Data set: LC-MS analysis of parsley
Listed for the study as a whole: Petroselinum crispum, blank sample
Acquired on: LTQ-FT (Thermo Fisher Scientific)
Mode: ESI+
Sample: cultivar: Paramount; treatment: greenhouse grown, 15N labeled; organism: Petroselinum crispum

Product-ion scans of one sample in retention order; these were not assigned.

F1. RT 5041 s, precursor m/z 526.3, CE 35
large (40-100%) at m/z 508.5 480.3 507.5 283.3.
medium (10-40%) at m/z 458.8 509.3 491.4 415.8 493.4 468.3 181.1 383.0 490.4 161.0 251.4 495.4 195.3 340.6.

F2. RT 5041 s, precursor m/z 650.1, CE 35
large (40-100%) at m/z 631.3 589.4 632.2.
medium (10-40%) at m/z 489.7 509.5 407.2 293.4 389.3 379.4 537.5 555.6 561.0 449.4 613.8 377.4 375.3 462.3 577.7.

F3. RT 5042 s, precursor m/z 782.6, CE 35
large (40-100%) at m/z 502.6 764.3.
medium (10-40%) at m/z 520.2 708.2 596.5 738.4 554.0 448.5 657.0 339.2 676.7 316.5 701.4 710.5 563.9 754.6 398.2 460.5.

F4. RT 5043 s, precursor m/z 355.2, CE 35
large (40-100%) at m/z 337.2 149.0 257.1.
medium (10-40%) at m/z 191.1 326.4 314.2 313.1 267.1.
small (0-10%) at m/z 327.3 205.0 255.3 271.2 331.8 295.6 231.1 273.2 284.9 233.1.

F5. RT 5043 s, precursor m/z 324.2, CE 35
large (40-100%) at m/z 268.1.

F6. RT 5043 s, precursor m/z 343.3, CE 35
large (40-100%) at m/z 325.3.
medium (10-40%) at m/z 324.6.
small (0-10%) at m/z 314.4 307.2.

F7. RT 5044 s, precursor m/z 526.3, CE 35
large (40-100%) at m/z 507.8 480.2 283.2 466.6 509.1 195.0 452.5 257.3.
medium (10-40%) at m/z 494.5 465.5 341.6 478.8 428.1 335.3 463.3 199.1 271.5 376.9.

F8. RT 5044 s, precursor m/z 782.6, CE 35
large (40-100%) at m/z 764.3 520.4 502.5 745.4.
medium (10-40%) at m/z 765.2 722.5 730.9 703.2 611.5 580.9 468.3 334.2 359.4 733.6 599.5 440.3 296.8 377.3.

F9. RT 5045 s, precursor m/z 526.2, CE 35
large (40-100%) at m/z 195.0 509.0 463.1 477.3 354.4 501.8 466.3 458.7 480.3.
medium (10-40%) at m/z 509.7 426.3 283.2 362.8 284.3 152.9 322.6 265.3 181.0.

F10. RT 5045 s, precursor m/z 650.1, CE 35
large (40-100%) at m/z 631.3.
medium (10-40%) at m/z 632.6 589.2 434.9 545.0 420.9 537.3 468.1 429.3 535.6 593.4 502.2 501.4 521.4 482.2 519.6 509.5 640.5.

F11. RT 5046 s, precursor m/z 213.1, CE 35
large (40-100%) at m/z 182.0.
medium (10-40%) at m/z 181.2.

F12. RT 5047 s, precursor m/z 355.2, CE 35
large (40-100%) at m/z 149.1 337.2 257.2.
medium (10-40%) at m/z 327.4 314.0 326.4 191.1 267.2 313.2.
small (0-10%) at m/z 205.2 231.1 299.2 295.0 273.6 271.3 255.2 151.0 297.3.

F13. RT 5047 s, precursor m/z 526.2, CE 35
large (40-100%) at m/z 508.4 509.3 195.3 510.5.
medium (10-40%) at m/z 450.6 181.1 283.2 465.6 464.5 282.1 491.3 251.2 354.1 160.2 406.5 427.3 480.8 368.1.

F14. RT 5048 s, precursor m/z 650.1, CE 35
large (40-100%) at m/z 589.8 631.5 271.1 632.3.
medium (10-40%) at m/z 459.5 489.3 503.2 297.4 593.5 399.5 256.4 617.1 530.6 549.3 438.9 269.1 547.3 509.3.

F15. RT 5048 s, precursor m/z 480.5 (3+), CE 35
large (40-100%) at m/z 463.2 462.3 339.5 420.3 338.8 415.9 421.3.
medium (10-40%) at m/z 444.5 434.5 393.3 376.1 377.5 214.2 297.3 304.3 460.6 365.2 464.6.

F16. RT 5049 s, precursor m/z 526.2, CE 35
large (40-100%) at m/z 508.6 509.5 507.7 480.3.
medium (10-40%) at m/z 195.1 393.8 181.1 283.5 495.3 466.4 496.5 267.3 308.1 215.1 293.0 523.0 410.4 421.2.

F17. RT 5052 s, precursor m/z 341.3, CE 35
large (40-100%) at m/z 325.2.
small (0-10%) at m/z 307.2 314.4 245.1 315.3 247.2.

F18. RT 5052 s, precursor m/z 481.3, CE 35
large (40-100%) at m/z 339.4.
medium (10-40%) at m/z 463.3.
small (0-10%) at m/z 421.2 338.8 393.1.

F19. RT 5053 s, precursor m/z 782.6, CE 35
large (40-100%) at m/z 651.2 503.5 695.5.
medium (10-40%) at m/z 520.2 749.5 298.9 766.6 521.5 377.3 765.5 423.3 649.2 572.3 585.1 725.5 721.6 764.3 674.8.

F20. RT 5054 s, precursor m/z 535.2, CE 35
large (40-100%) at m/z 517.2 341.0.
medium (10-40%) at m/z 177.1 403.1 461.3 475.2 282.3 309.3 447.1 272.1 168.0 519.2 296.6 417.1 481.3 321.3 335.3 489.3.

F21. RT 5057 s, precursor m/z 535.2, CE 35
large (40-100%) at m/z 517.1.
medium (10-40%) at m/z 341.3 177.1 328.9 239.4 375.4 477.4 309.1 491.2 419.2 475.0 403.2 401.3 234.2 423.2 286.8 517.9 479.3.

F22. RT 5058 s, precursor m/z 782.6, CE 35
large (40-100%) at m/z 666.2 633.2 291.2 404.9 765.0 694.7 409.4 685.3 403.3 747.2 223.2 653.0 407.3 680.4 442.9 737.7 467.5 439.2.

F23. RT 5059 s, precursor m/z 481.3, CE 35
large (40-100%) at m/z 339.4.
small (0-10%) at m/z 463.2.

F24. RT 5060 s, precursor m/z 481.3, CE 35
large (40-100%) at m/z 339.4.
small (0-10%) at m/z 463.3.

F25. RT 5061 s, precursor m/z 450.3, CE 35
large (40-100%) at m/z 432.8.
medium (10-40%) at m/z 362.3 236.3 269.1 374.5.
small (0-10%) at m/z 406.1 379.3 415.2 361.2 312.3 259.2 346.3 314.5 407.2 222.4 169.2 164.0 320.3.

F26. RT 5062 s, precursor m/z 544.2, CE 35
large (40-100%) at m/z 301.0 241.1 525.3 526.6.
medium (10-40%) at m/z 269.0 191.0 476.9 508.6 275.0 507.6.
small (0-10%) at m/z 526.0 329.2 235.0 497.7 353.4 257.2 455.2 509.4.

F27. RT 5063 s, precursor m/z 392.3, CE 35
large (40-100%) at m/z 149.0 374.4 356.2 280.1 357.1 166.9 279.3.
medium (10-40%) at m/z 150.1 375.2 169.1 297.2 332.4 305.3 235.3 301.1 365.1 291.0 325.1.

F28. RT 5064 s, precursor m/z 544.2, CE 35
large (40-100%) at m/z 241.2 301.1 525.3 526.4.
medium (10-40%) at m/z 191.1 268.9 477.2 508.7 275.2 203.1 245.0 235.1 476.5.
small (0-10%) at m/z 509.3 329.2 229.2 491.2 435.3.

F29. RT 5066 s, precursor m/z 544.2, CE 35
large (40-100%) at m/z 241.1 301.0 526.5 525.4.
medium (10-40%) at m/z 269.0 191.1 476.8 508.8 275.1.
small (0-10%) at m/z 509.4 235.1 203.0 477.5 329.1 245.1 229.1 491.2 247.0.

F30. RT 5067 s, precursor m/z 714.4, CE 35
large (40-100%) at m/z 517.4.
medium (10-40%) at m/z 661.4 499.4 643.2 541.8 695.6 678.9 377.3 331.3.
small (0-10%) at m/z 313.4 696.2 660.5 434.3 697.5 348.2 684.5 414.4 297.5.

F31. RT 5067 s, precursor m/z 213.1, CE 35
large (40-100%) at m/z 181.0.
small (0-10%) at m/z 195.1.

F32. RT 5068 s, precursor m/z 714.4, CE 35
large (40-100%) at m/z 517.3.
medium (10-40%) at m/z 499.3 661.5 679.1 695.8.
small (0-10%) at m/z 697.5 669.4 336.1 670.5 392.5 538.2 361.2 653.4 609.8 357.5 429.4 353.2 473.2.

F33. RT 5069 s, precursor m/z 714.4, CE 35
large (40-100%) at m/z 697.4 518.5 698.1 599.3 517.5.
medium (10-40%) at m/z 364.8 500.3 269.3 313.0 283.4 483.3 235.2 414.2 611.3 403.4 585.1 680.2 420.0.

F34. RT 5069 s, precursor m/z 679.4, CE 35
large (40-100%) at m/z 661.2 519.3.
medium (10-40%) at m/z 517.5 257.4 647.2 633.3 239.3 309.3 629.3 535.6.
small (0-10%) at m/z 497.5 625.7 499.3 359.0 549.5 591.4 619.1 595.2.

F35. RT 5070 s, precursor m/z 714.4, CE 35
large (40-100%) at m/z 517.3.
medium (10-40%) at m/z 661.4 499.4 696.0.
small (0-10%) at m/z 679.2 684.0 465.3 422.3 277.1 678.0 578.4 643.4 481.1 619.2 267.3 468.2 307.0 599.5.

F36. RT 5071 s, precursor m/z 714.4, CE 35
large (40-100%) at m/z 518.5 697.4.
medium (10-40%) at m/z 679.5 325.2 253.1 491.6 641.2 425.5 517.7 611.4 483.2 669.1 397.2 568.3 680.4 627.2 426.5 585.2.

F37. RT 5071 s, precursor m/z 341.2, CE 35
large (40-100%) at m/z 323.3.
medium (10-40%) at m/z 243.2.
small (0-10%) at m/z 322.7 259.2 135.1 137.0 247.4 305.2 149.0 245.2 217.2 121.0 203.2.

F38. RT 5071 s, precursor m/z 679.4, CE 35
large (40-100%) at m/z 661.3.
medium (10-40%) at m/z 517.2 519.4 619.4 643.4 367.6 239.1 477.4 625.3 307.3.
small (0-10%) at m/z 629.3 507.2 283.2 551.3 601.3 267.1 465.1 499.6.

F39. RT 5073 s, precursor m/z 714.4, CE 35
large (40-100%) at m/z 518.3 680.1 662.4 445.5 697.8 541.4 697.1 441.3.
medium (10-40%) at m/z 500.4 459.2 669.2 551.5 451.2 341.3 265.2 483.7 585.4 601.5.

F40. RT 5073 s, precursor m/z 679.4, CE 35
large (40-100%) at m/z 661.4 517.2.
medium (10-40%) at m/z 643.4 519.5 619.4 660.4 601.4 342.9 535.4 429.3.
small (0-10%) at m/z 311.2 215.3 621.0 407.1 379.2 227.2 283.1 417.2.

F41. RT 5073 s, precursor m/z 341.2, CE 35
large (40-100%) at m/z 323.2.
medium (10-40%) at m/z 243.2.
small (0-10%) at m/z 149.1 247.3 305.3 259.2 137.0 245.2 217.2 203.0 121.1 135.0 205.2 285.1 231.2.

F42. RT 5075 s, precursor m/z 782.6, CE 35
large (40-100%) at m/z 502.5 520.5.
medium (10-40%) at m/z 736.3 718.2 611.2 643.9 376.4 345.3 545.4 603.4 509.4 408.4 614.5 349.3 647.2 568.5 764.4 447.2.

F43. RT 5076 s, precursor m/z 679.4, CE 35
large (40-100%) at m/z 662.2.
medium (10-40%) at m/z 500.3 619.4 313.2 603.5 408.2.
small (0-10%) at m/z 323.2 645.7 433.6 309.4 281.2 482.5 644.6 538.4 502.0 405.4 582.1 532.3.

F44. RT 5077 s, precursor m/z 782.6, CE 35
large (40-100%) at m/z 718.3 502.5 520.4.
medium (10-40%) at m/z 485.2 509.2 418.2 599.7 763.7 747.3 560.1 602.1 453.4 439.0 708.5 650.2 764.5 391.5 315.5.

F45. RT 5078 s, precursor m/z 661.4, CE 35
large (40-100%) at m/z 643.3 625.2.
medium (10-40%) at m/z 499.3 355.4 211.1 307.1 517.3 267.2 323.4 411.1 341.4 481.4 373.4 505.1.
small (0-10%) at m/z 285.2 587.3 363.1 443.3.

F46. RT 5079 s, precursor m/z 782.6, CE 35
large (40-100%) at m/z 764.3 502.5 520.5 718.6.
medium (10-40%) at m/z 355.5 765.4 426.1 647.8 722.2 601.9 733.2 521.3 410.5.
small (0-10%) at m/z 737.2 552.5 399.1 600.4 729.6.

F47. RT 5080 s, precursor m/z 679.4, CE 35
large (40-100%) at m/z 662.4.
medium (10-40%) at m/z 645.0 390.3 594.2 314.4 647.4 518.5 507.8 536.1 342.4 644.3 552.2 607.6 517.5 456.1 505.2 668.1 602.6.

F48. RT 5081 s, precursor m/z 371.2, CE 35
large (40-100%) at m/z 353.2.
medium (10-40%) at m/z 354.9 221.0 296.8 342.8 311.1 338.6 335.6 133.0 330.0 165.0.
small (0-10%) at m/z 191.0 239.1 324.5 287.0 118.1 247.2 225.2.

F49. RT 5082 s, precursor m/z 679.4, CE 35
large (40-100%) at m/z 662.4 644.3 308.6 518.7.
medium (10-40%) at m/z 606.6 661.3 563.7 500.3 671.5 517.5 283.2 566.2 590.4 536.2 211.1 626.2 301.2 550.4.

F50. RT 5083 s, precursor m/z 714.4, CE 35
large (40-100%) at m/z 519.4 364.4 663.4 450.3 698.1 598.6 412.4 487.6 599.3 501.4 394.3 518.5.
medium (10-40%) at m/z 524.6 626.5 600.1 507.3 534.2 684.0.

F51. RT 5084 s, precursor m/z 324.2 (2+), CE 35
large (40-100%) at m/z 268.1.
small (0-10%) at m/z 212.0.

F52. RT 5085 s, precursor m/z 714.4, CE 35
large (40-100%) at m/z 698.9 403.3 519.5 314.3 584.4 588.0 518.5.
medium (10-40%) at m/z 449.9 223.1 232.8 308.4 565.9 405.2 422.1 642.5 395.4 672.1 498.1.

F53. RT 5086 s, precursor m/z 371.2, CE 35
large (40-100%) at m/z 353.3 352.6.
medium (10-40%) at m/z 354.9 165.0 311.3 343.3 221.1 269.2 293.3 297.4 117.6 183.2.
small (0-10%) at m/z 229.6 253.1 255.1 257.3 205.2 249.3.

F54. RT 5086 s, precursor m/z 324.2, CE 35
large (40-100%) at m/z 268.2.

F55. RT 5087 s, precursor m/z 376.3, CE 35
large (40-100%) at m/z 358.3.
medium (10-40%) at m/z 320.1 341.3 359.0 340.6 305.1 283.0 123.1 282.2 362.4 330.2 294.2 179.1 280.0 307.2 313.3 334.2.
small (0-10%) at m/z 129.1.

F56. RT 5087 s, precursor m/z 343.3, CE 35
large (40-100%) at m/z 245.1 177.1.
medium (10-40%) at m/z 325.2 259.2 149.2 227.1 287.2 243.1.
small (0-10%) at m/z 261.2 163.0 191.1 207.0 269.2 189.0.

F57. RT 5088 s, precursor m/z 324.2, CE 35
large (40-100%) at m/z 268.2.
small (0-10%) at m/z 212.0.

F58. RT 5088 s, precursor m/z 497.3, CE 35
large (40-100%) at m/z 185.0 479.3.

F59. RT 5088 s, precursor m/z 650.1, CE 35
large (40-100%) at m/z 631.3 589.6 405.4 507.4 591.5 271.1.
medium (10-40%) at m/z 632.3 617.9 618.6 542.2 373.3 220.9 615.4 592.7 421.4 575.5 256.2 415.4.

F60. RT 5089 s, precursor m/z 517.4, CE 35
large (40-100%) at m/z 500.3.
medium (10-40%) at m/z 211.1 194.1 212.2 501.2 482.9 193.2 444.5 510.0.
small (0-10%) at m/z 174.9 487.2 271.1 465.1 287.4 267.1 426.6 469.9 215.3.
